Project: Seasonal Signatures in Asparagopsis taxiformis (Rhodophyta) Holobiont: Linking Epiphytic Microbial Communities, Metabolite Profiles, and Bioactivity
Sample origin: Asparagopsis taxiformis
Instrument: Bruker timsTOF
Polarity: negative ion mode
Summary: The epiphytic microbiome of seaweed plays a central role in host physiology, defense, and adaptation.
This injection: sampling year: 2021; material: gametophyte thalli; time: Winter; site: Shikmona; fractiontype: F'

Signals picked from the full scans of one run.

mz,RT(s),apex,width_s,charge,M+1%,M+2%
600.5964,362,1.8e3,18,-,-,-
244.9062,363,2.5e3,150,-,-,-
255.1604,363,2.4e3,11,-,-,-
520.6715,363,2.0e3,39,-,-,-
648.5826,364,3.1e3,11,-,-,-
394.8514,364,2.8e3,66,-,-,-
524.6686,364,2.2e3,17,-,-,-
606.5912,364,1.4e3,18,-,-,-
650.5808,366,3.8e3,13,-,-,-
508.6704,366,3.5e3,7,-,-,-
512.6668,366,3.1e3,8,-,-,-
652.5791,366,3.1e3,9,-,-,-
416.8421,366,2.2e3,82,-,-,-
506.6725,366,1.8e3,4,-,-,-
612.7974,366,1.3e3,30,-,-,-
209.1551,367,2.7e3,10,-,-,-
218.9313,367,2.1e3,6,-,-,-
546.8263,367,1.3e3,18,-,-,-
140.9783,368,3.5e3,151,-,-,-
211.1703,368,3.0e3,7,-,-,-
764.5472,368,2.3e3,6,-,-,-
762.5471,368,2.0e3,4,-,-,-
766.5451,368,1.4e3,4,-,-,-
440.8607,369,3.6e3,65,-,-,-
299.1635,369,2.7e3,6,-,-,-
377.1061,369,1.9e3,5,-,-,-
572.5034,370,2.5e3,9,-,-,-
498.8257,370,1.8e3,8,-,-,-
166.9575,370,1.6e3,87,-,-,-
204.9708,370,1.5e3,67,-,-,-
496.8291,371,2.2e3,15,-,-,-
241.2175,371,1.5e3,24,-,-,-
698.4990,372,3.1e3,8,-,-,-
464.6673,372,2.8e3,7,-,-,-
556.5891,372,2.7e3,6,-,-,-
456.6757,372,2.7e3,6,-,-,-
696.5005,372,2.5e3,11,-,-,-
138.9106,372,1.9e3,134,-,-,-
700.4972,372,1.9e3,4,-,-,-
560.5852,372,1.7e3,4,-,-,-
288.8877,372,1.6e3,59,-,-,-
178.8444,372,1.4e3,4,-,-,-
310.9353,372,1.4e3,42,-,-,-
558.5874,373,3.1e3,4,-,-,-
570.5050,373,2.1e3,8,-,-,-
574.5016,373,2.1e3,8,-,-,-
310.8779,375,2.3e3,125,-,-,-
586.7015,375,1.7e3,5,-,-,-
587.7023,375,1.6e3,5,-,-,-
592.5965,375,1.5e3,17,-,-,-
352.2136,376,3.8e3,5,-,-,-
284.8676,376,1.2e3,10,-,-,-
816.4377,377,3.1e3,6,-,-,-
818.4369,377,3.0e3,9,-,-,-
277.1452,377,2.6e3,5,-,-,-
350.8704,377,2.6e3,65,-,-,-
692.6066,377,2.2e3,16,-,-,-
246.9426,377,1.8e3,27,-,-,-
156.9435,377,1.5e3,15,-,-,-
376.9065,377,1.5e3,32,-,-,-
522.8072,377,1.3e3,20,-,-,-
693.6078,379,3.3e3,6,-,-,-
640.4947,379,3.0e3,6,-,-,-
632.5021,379,2.9e3,6,-,-,-
478.7607,379,1.9e3,11,-,-,-
590.5953,379,1.5e3,17,-,-,-
244.8751,380,2.4e3,135,-,-,-
756.5193,381,4.0e3,7,1,72,-
764.5117,381,3.5e3,6,-,-,-
730.5723,381,2.8e3,8,-,-,-
239.0601,381,2.4e3,4,-,-,-
728.5737,381,2.1e3,5,-,-,-
732.5713,381,2.0e3,5,-,-,-
510.6674,381,1.4e3,4,-,-,-
594.6066,381,1.2e3,12,-,-,-
754.4241,382,1.6e3,5,-,-,-
610.6877,382,1.4e3,4,-,-,-
315.2542,383,2.9e3,7,-,-,-
506.8325,383,2.5e3,104,-,-,-
456.8348,383,1.5e3,48,-,-,-
778.4072,384,4.1e3,7,-,-,-
178.9031,384,1.8e3,107,-,-,-
776.4089,385,3.6e3,14,-,-,-
780.4079,385,2.2e3,5,-,-,-
774.4107,385,2.1e3,6,-,-,-
664.5107,386,4.0e3,7,-,-,-
668.5085,386,3.4e3,6,-,-,-
354.9006,386,2.9e3,11,-,-,-
352.8634,386,1.9e3,47,-,-,-
352.9025,386,1.4e3,10,-,-,-
356.8997,386,1.4e3,6,-,-,-
170.8453,386,1.3e3,15,-,-,-
498.6506,388,2.1e3,5,-,-,-
680.5099,388,2.1e3,6,-,-,-
628.5660,388,1.6e3,6,-,-,-
764.4297,389,1.7e3,5,-,-,-
530.6759,389,1.4e3,5,-,-,-
464.6677,389,1.2e3,7,-,-,-
583.6497,390,4.0e3,6,-,-,-
575.6589,390,2.9e3,5,-,-,-
499.7281,390,2.1e3,5,-,-,-
473.9591,392,4.1e3,15,-,-,-
378.0208,392,3.3e3,15,-,-,-
481.9261,392,1.8e3,9,-,-,-
230.8116,392,1.3e3,5,-,-,-
477.9554,393,4.0e3,17,-,-,-
479.9286,393,3.1e3,12,-,-,-
376.0226,393,2.9e3,16,-,-,-
185.1547,393,1.4e3,6,-,-,-
590.5778,394,2.7e3,6,-,-,-
588.5803,394,2.5e3,4,-,-,-
816.5067,394,2.2e3,5,-,-,-
480.6579,394,2.0e3,4,-,-,-
118.9271,394,1.8e3,43,-,-,-
286.8911,394,1.5e3,34,-,-,-
414.7476,394,1.5e3,18,-,-,-
814.5081,395,2.0e3,5,-,-,-
818.5051,395,1.9e3,10,-,-,-
466.6788,395,1.2e3,13,-,-,-
476.9607,396,1.3e3,10,-,-,-
403.1331,397,3.8e3,6,-,-,-
229.1814,397,3.5e3,5,-,-,-
473.0730,397,2.9e3,13,-,-,-
225.1835,397,2.8e3,5,-,-,-
469.1041,397,2.5e3,6,-,-,-
381.1510,397,2.3e3,6,-,-,-
509.0975,397,1.9e3,5,-,-,-
575.0686,397,1.7e3,5,-,-,-
385.1659,399,3.6e3,11,-,-,-
465.0926,399,2.7e3,10,-,-,-
467.0904,399,2.5e3,10,-,-,-
421.1427,399,2.5e3,6,-,-,-
115.0400,399,2.4e3,6,-,-,-
431.1719,399,2.2e3,5,-,-,-
443.1270,399,1.8e3,5,-,-,-
350.2344,399,1.7e3,6,-,-,-
441.1282,399,1.3e3,5,-,-,-
826.4958,400,4.0e3,11,-,-,-
326.9239,400,3.3e3,16,-,-,-
480.9709,400,2.8e3,5,-,-,-
402.6658,400,2.5e3,12,-,-,-
228.8330,400,2.1e3,11,-,-,-
513.0788,400,1.7e3,5,-,-,-
482.5921,400,1.6e3,6,-,-,-
819.5059,400,1.5e3,6,-,-,-
174.8413,400,1.3e3,9,-,-,-
400.6680,401,3.9e3,14,-,-,-
398.6701,401,3.6e3,10,-,-,-
330.9198,401,3.0e3,17,-,-,-
156.9216,401,1.2e3,9,-,-,-
297.1534,402,2.8e3,13,-,-,-
778.4061,405,2.9e3,6,-,-,-
676.5931,405,1.8e3,41,-,-,-
288.8880,406,1.2e3,10,-,-,-
276.8193,407,2.9e3,11,-,-,-
274.8214,407,2.6e3,15,-,-,-
276.7998,407,1.2e3,6,-,-,-
228.8134,408,1.9e3,10,-,-,-
246.9422,408,1.2e3,11,-,-,-
329.1793,410,2.7e3,5,-,-,-
118.9269,410,2.2e3,95,-,-,-
270.9428,410,1.7e3,85,-,-,-
323.1505,411,4.0e3,5,-,-,-
364.8859,411,3.4e3,8,-,-,-
341.1949,411,3.3e3,5,-,-,-
566.7083,411,2.2e3,10,-,-,-
269.2113,411,1.9e3,11,-,-,-
362.8874,411,1.8e3,7,-,-,-
366.8841,411,1.7e3,5,-,-,-
158.8453,411,1.5e3,6,-,-,-
560.7151,412,4.3e3,9,-,-,-
114.9342,412,3.6e3,71,-,-,-
652.6507,412,3.4e3,9,-,-,-
359.1864,412,3.3e3,7,-,-,-
680.5898,412,3.2e3,44,-,-,-
656.6472,412,3.0e3,10,-,-,-
678.5914,412,2.9e3,45,-,-,-
447.1587,412,2.3e3,5,-,-,-
442.8140,412,1.7e3,6,-,-,-
500.8046,413,3.2e3,9,-,-,-
258.8440,413,2.2e3,9,-,-,-
904.4057,415,3.9e3,8,-,-,-
900.4090,415,3.7e3,10,-,-,-
494.8089,415,3.1e3,7,-,-,-
564.5980,415,2.3e3,6,-,-,-
374.7522,415,2.2e3,5,-,-,-
400.7492,415,2.1e3,5,-,-,-
372.7545,415,2.0e3,5,-,-,-
562.5996,415,1.9e3,7,-,-,-
898.4117,415,1.9e3,5,-,-,-
402.7477,415,1.7e3,5,-,-,-
325.1451,416,2.9e3,6,-,-,-
682.5876,416,1.5e3,40,-,-,-
428.7623,417,2.0e3,5,-,-,-
302.8343,418,4.2e3,6,-,-,-
298.8381,418,3.7e3,6,-,-,-
185.1911,418,1.9e3,5,-,-,-
318.2179,418,1.7e3,6,-,-,-
345.2279,419,2.4e3,5,-,-,-
394.8518,419,1.9e3,49,-,-,-
